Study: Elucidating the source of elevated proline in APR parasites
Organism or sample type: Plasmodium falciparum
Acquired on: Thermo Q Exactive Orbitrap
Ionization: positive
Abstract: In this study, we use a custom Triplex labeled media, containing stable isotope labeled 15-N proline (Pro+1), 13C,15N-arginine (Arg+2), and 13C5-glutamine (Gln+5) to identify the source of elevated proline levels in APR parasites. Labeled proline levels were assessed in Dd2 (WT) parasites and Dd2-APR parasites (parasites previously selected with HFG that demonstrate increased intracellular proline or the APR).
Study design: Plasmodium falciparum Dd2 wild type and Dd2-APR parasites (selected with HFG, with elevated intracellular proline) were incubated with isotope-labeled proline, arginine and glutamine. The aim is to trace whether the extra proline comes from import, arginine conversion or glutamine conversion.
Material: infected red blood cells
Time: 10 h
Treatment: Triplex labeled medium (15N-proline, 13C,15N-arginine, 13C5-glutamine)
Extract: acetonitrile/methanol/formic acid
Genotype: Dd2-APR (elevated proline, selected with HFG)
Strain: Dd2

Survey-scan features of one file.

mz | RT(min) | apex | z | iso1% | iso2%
184.986 | 6.49 | 9.4e5 | - | - | -
318.887 | 6.49 | 6.2e5 | 1 | 10 | 40
131.930 | 6.49 | 5.8e5 | - | - | -
97.969 | 6.49 | 5.5e5 | - | - | -
183.989 | 6.49 | 4.6e5 | - | - | -
103.956 | 6.49 | 4.1e5 | - | - | -
186.981 | 6.49 | 4.0e5 | - | - | -
295.871 | 6.49 | 3.8e5 | - | - | -
264.873 | 6.49 | 3.6e5 | - | - | -
139.964 | 6.49 | 3.4e5 | - | - | -
181.989 | 6.49 | 3.4e5 | - | - | -
359.819 | 6.49 | 3.1e5 | - | - | -
86.951 | 6.49 | 2.9e5 | - | - | -
111.021 | 6.49 | 2.6e5 | - | - | -
131.975 | 6.49 | 2.5e5 | - | - | -
318.793 | 6.49 | 2.4e5 | - | - | -
140.962 | 6.49 | 2.2e5 | - | - | -
336.803 | 6.49 | 2.1e5 | - | - | -
149.941 | 6.49 | 2.1e5 | - | - | -
246.863 | 6.49 | 1.8e5 | - | - | -
277.861 | 6.49 | 1.8e5 | - | - | -
133.927 | 6.49 | 1.8e5 | - | - | -
308.858 | 6.49 | 1.8e5 | - | - | -
289.890 | 6.49 | 1.7e5 | - | - | -
161.970 | 6.49 | 1.7e5 | - | - | -
213.983 | 6.49 | 1.7e5 | - | - | -
125.000 | 6.50 | 9.9e5 | - | - | -
770.607 | 6.50 | 5.4e5 | - | - | -
772.622 | 6.50 | 4.0e5 | - | - | -
86.951 | 6.50 | 3.4e5 | - | - | -
738.545 | 6.50 | 2.6e5 | 1 | 40 | -
768.591 | 6.51 | 7.4e5 | 1 | 47 | -
758.607 | 6.51 | 4.6e5 | 1 | 47 | -
87.398 | 6.51 | 4.1e5 | - | - | -
290.118 | 6.51 | 1.8e5 | 1 | 9 | -
336.803 | 6.52 | 1.7e5 | - | - | -
756.592 | 6.52 | 2.0e5 | 1 | 51 | -
87.623 | 6.53 | 7.3e5 | - | - | -
740.560 | 6.53 | 3.7e5 | 1 | 49 | -
87.510 | 6.54 | 4.3e5 | - | - | -
